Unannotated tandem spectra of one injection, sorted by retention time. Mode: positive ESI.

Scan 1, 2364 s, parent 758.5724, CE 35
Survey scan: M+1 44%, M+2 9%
<m_z>617.131 578.144 575.527 502.480 496.480 478.470 443.311</m_z>
<abundance>5 8 36 100 82 23 4</abundance>

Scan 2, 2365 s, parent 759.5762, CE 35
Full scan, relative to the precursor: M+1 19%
<m_z>618.683 590.416 585.555 532.970 521.310 520.180 507.218 503.542 502.603 497.385 496.231 479.816 478.448</m_z>
<abundance>8 10 3 20 18 5 5 32 64 3 61 5 100</abundance>

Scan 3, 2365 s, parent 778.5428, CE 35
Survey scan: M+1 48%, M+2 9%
<m_z>762.191 760.679 759.870 741.210 722.498 721.692 649.802 595.679 554.577 553.714 522.094 518.201 502.384 500.362 478.558 455.124 442.465 441.155 438.229 430.381 428.126 393.254 369.228 355.061 339.300 317.298</m_z>
<abundance>9 14 3 9 8 15 28 12 35 36 27 33 29 100 5 7 6 5 3 7 6 4 13 3 5 5</abundance>

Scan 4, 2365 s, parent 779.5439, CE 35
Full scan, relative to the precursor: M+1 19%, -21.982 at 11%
<m_z>761.330 746.790 735.151 733.366 720.167 706.788 702.192 694.312 689.560 679.446 650.463 648.288 639.591 638.567 596.638 594.488 554.759 519.417 518.287 503.365 502.136 501.308 500.396 481.427 479.293 469.035 468.233 465.925 456.370 454.680 434.408 385.178 374.239 351.082 339.337 331.232</m_z>
<abundance>8 60 15 6 9 4 9 5 6 3 5 10 5 22 12 5 100 18 3 16 14 87 16 10 17 14 12 8 6 8 13 6 8 3 12 8</abundance>

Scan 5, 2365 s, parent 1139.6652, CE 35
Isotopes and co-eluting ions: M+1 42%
<m_z>1122.625 1121.583 1111.640 1082.600 1081.569 1053.525 1010.483 914.399</m_z>
<abundance>1 38 2 3 100 3 4 2</abundance>

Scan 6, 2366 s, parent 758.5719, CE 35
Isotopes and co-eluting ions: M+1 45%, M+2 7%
<m_z>617.707 575.571 573.079 502.958 502.357 496.453 478.252 280.935</m_z>
<abundance>59 33 11 37 62 100 90 7</abundance>

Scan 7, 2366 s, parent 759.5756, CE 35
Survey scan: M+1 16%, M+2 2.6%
<m_z>738.097 713.126 699.618 600.682 590.169 580.372 575.305 553.211 520.871 503.516 502.448 497.421 496.331 479.435 478.394 355.276</m_z>
<abundance>10 9 11 3 12 16 3 3 21 53 100 58 68 20 52 4</abundance>

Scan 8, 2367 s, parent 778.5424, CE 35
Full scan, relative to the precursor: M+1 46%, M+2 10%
<m_z>761.532 760.681 745.169 738.790 737.410 722.316 692.968 665.326 651.566 649.405 646.376 637.515 619.479 595.314 576.240 566.506 554.057 539.449 536.472 518.327 511.187 509.749 502.559 500.473 480.346 478.416 469.419 455.081 451.690 442.265 441.081 432.433 414.136 392.415 380.164 248.286</m_z>
<abundance>15 5 23 4 8 6 6 5 10 18 15 8 6 41 6 3 36 20 5 76 9 12 5 100 9 23 6 14 7 14 6 4 3 7 6 27</abundance>

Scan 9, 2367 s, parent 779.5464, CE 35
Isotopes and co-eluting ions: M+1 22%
<m_z>761.359 759.526 743.380 742.287 735.315 722.194 719.966 680.287 667.463 659.738 650.081 638.098 628.158 616.977 600.083 596.455 555.441 523.033 519.219 518.067 516.245 501.791 501.128 500.368 491.539 479.666 478.364 473.468 456.301 455.418 445.154 443.303 420.240 318.345 291.284 262.014</m_z>
<abundance>17 5 41 6 8 75 4 35 10 28 37 8 10 13 15 13 21 48 93 28 13 18 58 100 9 5 37 11 9 14 22 14 12 19 13 11</abundance>

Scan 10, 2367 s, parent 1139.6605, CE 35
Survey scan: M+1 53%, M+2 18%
<m_z>1121.524 1111.689 1082.510 1081.555 1053.547 1010.473 914.609 879.599</m_z>
<abundance>40 3 3 100 3 5 1 1</abundance>

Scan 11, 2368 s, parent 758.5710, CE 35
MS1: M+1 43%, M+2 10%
<m_z>575.190 573.822 520.287 502.333 496.324 478.297 418.968</m_z>
<abundance>9 7 19 36 100 22 4</abundance>

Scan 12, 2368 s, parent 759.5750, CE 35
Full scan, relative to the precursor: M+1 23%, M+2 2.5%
<m_z>739.502 532.997 520.120 503.509 502.674 497.372 496.356 479.336 467.509 460.751 443.939</m_z>
<abundance>51 18 5 73 38 64 33 100 12 33 13</abundance>

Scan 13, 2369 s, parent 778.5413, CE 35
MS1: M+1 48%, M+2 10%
<m_z>761.449 760.254 758.773 742.127 732.719 724.491 719.398 678.373 650.838 650.173 645.140 610.475 595.374 553.860 549.075 534.064 518.751 518.141 508.375 503.314 502.118 500.370 497.787 495.287 479.509 478.374 477.130 455.522 444.363 441.409 422.185 327.213 306.378</m_z>
<abundance>2 1 2 6 8 24 3 2 16 16 11 5 29 45 2 2 10 30 4 4 5 100 5 6 16 11 7 3 2 3 10 3 2</abundance>

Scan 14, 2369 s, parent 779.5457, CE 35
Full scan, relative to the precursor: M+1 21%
<m_z>761.412 735.597 720.148 717.203 694.114 681.615 680.411 665.524 661.466 638.522 596.385 595.451 594.541 577.433 562.812 549.190 519.382 518.312 502.916 502.261 501.449 500.385 480.489 478.721 455.408 437.438 399.170 380.340 294.301</m_z>
<abundance>18 4 6 6 6 27 15 9 22 8 50 12 17 4 11 3 43 51 3 17 58 100 4 10 22 7 7 16 16</abundance>

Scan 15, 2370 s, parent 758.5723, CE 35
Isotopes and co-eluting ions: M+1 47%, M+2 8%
<m_z>695.582 684.673 669.774 654.887 617.550 601.986 599.153 576.862 575.407 520.393 502.707 502.077 496.305 478.165 443.161</m_z>
<abundance>10 8 3 26 15 17 8 5 13 38 15 67 100 75 15</abundance>

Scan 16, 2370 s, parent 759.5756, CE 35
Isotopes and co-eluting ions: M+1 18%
<m_z>683.650 618.917 607.516 576.372 542.424 522.886 521.488 497.447 496.472 479.658 478.352 473.253</m_z>
<abundance>5 12 24 19 22 2 12 37 51 5 100 13</abundance>

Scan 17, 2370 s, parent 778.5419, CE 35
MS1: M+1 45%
<m_z>760.605 744.414 734.686 678.963 652.587 649.802 639.088 636.413 629.011 620.148 616.625 614.381 595.555 592.396 576.556 575.503 573.319 562.325 553.927 548.328 518.936 518.263 511.158 504.273 503.076 500.586 499.984 484.732 479.463 478.393 454.968 443.132 441.410 319.160</m_z>
<abundance>10 7 16 15 8 77 21 4 6 4 7 12 14 3 8 11 13 14 57 28 5 100 6 16 21 63 26 7 8 15 28 7 6 4</abundance>

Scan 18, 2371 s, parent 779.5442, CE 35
<m_z>763.733 762.047 761.440 759.360 730.399 701.310 681.098 667.584 600.431 596.389 572.209 567.934 558.566 554.711 549.388 519.342 518.382 502.380 501.323 500.372 492.543 479.673 456.220 414.825 403.961 333.348</m_z>
<abundance>16 7 38 17 11 16 20 15 37 10 20 14 96 89 14 100 84 7 44 75 6 34 33 21 31 42</abundance>

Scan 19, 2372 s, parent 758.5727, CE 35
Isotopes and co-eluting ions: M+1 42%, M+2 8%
<m_z>617.443 607.136 559.373 532.245 502.607 496.334 478.491</m_z>
<abundance>48 10 6 9 100 60 29</abundance>

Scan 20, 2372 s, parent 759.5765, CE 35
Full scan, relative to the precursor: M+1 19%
<m_z>725.183 618.321 617.405 576.536 533.335 503.354 502.315 497.568 496.368 478.371 477.153 421.473</m_z>
<abundance>21 31 14 9 29 30 69 49 100 64 28 22</abundance>

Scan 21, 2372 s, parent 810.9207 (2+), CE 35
<m_z>1222.570 1221.472 1166.585 1165.550 1164.498 1066.527 1065.448 995.464 994.545 801.392 793.929 793.119 788.522 787.783 780.410 737.405 736.565 728.659 727.846 723.093 722.437 690.932 681.944 680.995 680.065 671.489 666.922 666.100 555.425 538.360 533.566 456.185 439.287 407.101 308.335</m_z>
<abundance>4 6 3 11 17 3 7 2 5 3 4 6 13 10 1 11 100 2 5 6 8 2 1 4 53 3 3 14 1 2 1 1 1 1 2</abundance>

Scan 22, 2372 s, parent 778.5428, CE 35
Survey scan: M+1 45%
<m_z>760.586 758.354 757.308 695.914 666.518 665.418 649.918 647.117 642.309 637.936 634.275 620.410 595.486 576.808 558.724 553.688 532.364 518.224 504.185 503.553 502.339 500.458 479.536 477.862 460.434 455.262 450.450 442.243 362.377 356.060 266.252</m_z>
<abundance>3 2 3 10 1 2 15 2 5 7 2 9 10 6 19 29 4 30 2 21 13 100 17 2 2 20 5 2 3 9 6</abundance>

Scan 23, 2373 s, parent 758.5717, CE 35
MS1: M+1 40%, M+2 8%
<m_z>712.287 666.273 660.696 616.366 575.671 522.065 502.473 496.303 478.398</m_z>
<abundance>31 14 32 4 8 29 78 100 35</abundance>

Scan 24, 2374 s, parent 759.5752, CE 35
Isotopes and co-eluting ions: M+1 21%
<m_z>742.002 700.423 609.074 576.388 574.400 549.356 547.203 521.301 520.031 503.418 502.440 497.019 496.198 479.755 479.087 478.448 426.289 421.370</m_z>
<abundance>6 6 29 21 4 4 8 2 6 24 100 35 74 14 14 53 10 11</abundance>

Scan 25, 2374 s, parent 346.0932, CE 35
<m_z>327.172 278.077</m_z>
<abundance>1 100</abundance>

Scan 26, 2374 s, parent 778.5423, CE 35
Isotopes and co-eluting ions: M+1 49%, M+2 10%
<m_z>761.410 760.760 759.998 746.790 732.786 728.618 719.566 680.225 666.066 647.506 637.053 617.461 598.379 595.612 575.267 553.836 518.682 517.931 502.311 500.568 479.372 478.464 455.047 444.324 442.840 441.673</m_z>
<abundance>4 3 34 6 11 40 10 5 13 7 2 2 4 4 11 100 57 85 42 54 20 32 20 2 25 15</abundance>

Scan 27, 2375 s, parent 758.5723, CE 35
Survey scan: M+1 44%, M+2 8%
<m_z>739.815 575.330 542.532 520.522 496.362 478.404 418.269 281.125</m_z>
<abundance>15 24 12 19 100 36 23 12</abundance>

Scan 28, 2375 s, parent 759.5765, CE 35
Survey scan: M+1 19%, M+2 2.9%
<m_z>741.639 618.262 576.131 574.297 573.605 503.352 502.495 497.442 496.443 479.257 478.557 475.336 225.188</m_z>
<abundance>7 9 13 17 9 39 100 10 22 18 72 23 7</abundance>

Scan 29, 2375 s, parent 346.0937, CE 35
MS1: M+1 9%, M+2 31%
<m_z>277.985</m_z>
<abundance>100</abundance>

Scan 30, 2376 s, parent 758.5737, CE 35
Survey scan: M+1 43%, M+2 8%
<m_z>739.630 660.478 575.464 520.472 502.393 496.383 478.286 413.244 353.188</m_z>
<abundance>38 4 14 12 100 41 78 12 19</abundance>

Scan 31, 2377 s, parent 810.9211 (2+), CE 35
<m_z>1222.541 1221.461 1166.507 1165.457 1164.510 1136.559 1066.343 1065.480 995.556 994.510 795.548 793.901 793.042 788.950 788.036 763.890 737.078 736.358 728.653 727.701 723.148 722.361 688.977 681.472 680.870 680.055 671.069 666.494 665.779 626.365 609.268 538.371 456.186 439.133 421.284 308.257</m_z>
<abundance>8 13 3 16 28 2 6 13 5 6 2 10 11 5 34 2 65 100 4 8 9 14 2 2 10 100 3 14 13 3 2 3 3 5 3 5</abundance>

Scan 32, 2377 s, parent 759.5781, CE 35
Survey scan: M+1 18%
<m_z>721.624 667.444 576.485 575.648 531.104 521.243 520.367 505.316 503.348 502.510 496.232 479.265 478.557 423.467 319.132</m_z>
<abundance>15 17 3 18 15 8 8 5 11 99 100 9 10 6 10</abundance>

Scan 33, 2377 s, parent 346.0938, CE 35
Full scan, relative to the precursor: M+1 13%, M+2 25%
<m_z>277.941</m_z>
<abundance>100</abundance>

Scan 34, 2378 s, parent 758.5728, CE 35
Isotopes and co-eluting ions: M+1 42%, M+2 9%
<m_z>740.334 714.101 697.312 575.339 520.414 502.414 496.438 478.284 337.377</m_z>
<abundance>44 14 30 29 9 94 100 71 4</abundance>

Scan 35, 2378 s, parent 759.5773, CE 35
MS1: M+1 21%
<m_z>617.223 589.589 576.622 575.543 503.422 502.365 497.423 496.423 479.342 478.312</m_z>
<abundance>9 9 8 11 35 38 81 33 42 100</abundance>

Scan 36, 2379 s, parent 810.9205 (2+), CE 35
<m_z>1222.564 1221.422 1166.490 1165.509 1164.552 1137.551 1136.484 1066.555 1065.447 995.484 994.392 802.125 801.366 793.969 793.200 788.165 780.424 779.477 737.399 736.562 728.382 727.694 723.503 722.589 680.902 680.020 671.833 670.697 666.967 666.031 555.338 538.350 456.179 439.188 421.195 308.219</m_z>
<abundance>4 8 2 8 17 1 2 4 7 2 4 2 2 4 8 21 1 1 13 100 2 4 2 11 6 43 1 2 1 12 1 2 2 2 1 2</abundance>

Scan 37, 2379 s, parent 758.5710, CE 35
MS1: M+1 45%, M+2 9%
<m_z>715.066 704.375 669.335 617.547 615.059 589.429 575.592 573.194 502.353 496.348 478.367</m_z>
<abundance>14 3 9 13 19 11 10 25 100 72 20</abundance>

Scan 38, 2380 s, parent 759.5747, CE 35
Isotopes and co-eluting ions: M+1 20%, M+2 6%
<m_z>750.514 729.682 577.064 575.611 532.994 524.197 503.376 502.154 497.234 496.141 479.518 478.445 471.978 463.436</m_z>
<abundance>11 20 49 18 6 43 58 67 73 100 25 41 48 16</abundance>

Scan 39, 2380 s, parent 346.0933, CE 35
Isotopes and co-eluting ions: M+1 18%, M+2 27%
<m_z>278.064</m_z>
<abundance>100</abundance>

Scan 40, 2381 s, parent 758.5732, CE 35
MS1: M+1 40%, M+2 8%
<m_z>617.735 617.130 603.406 575.531 520.729 502.461 496.307 478.474 418.998 313.123</m_z>
<abundance>3 8 10 6 15 100 35 70 4 9</abundance>

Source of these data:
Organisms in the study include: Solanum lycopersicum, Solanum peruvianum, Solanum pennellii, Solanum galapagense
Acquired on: LTQ-FT (Thermo Fisher Scientific)
Sample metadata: organism: Solanum galapagense; cultivar: LA1408; tissue: fruit
Data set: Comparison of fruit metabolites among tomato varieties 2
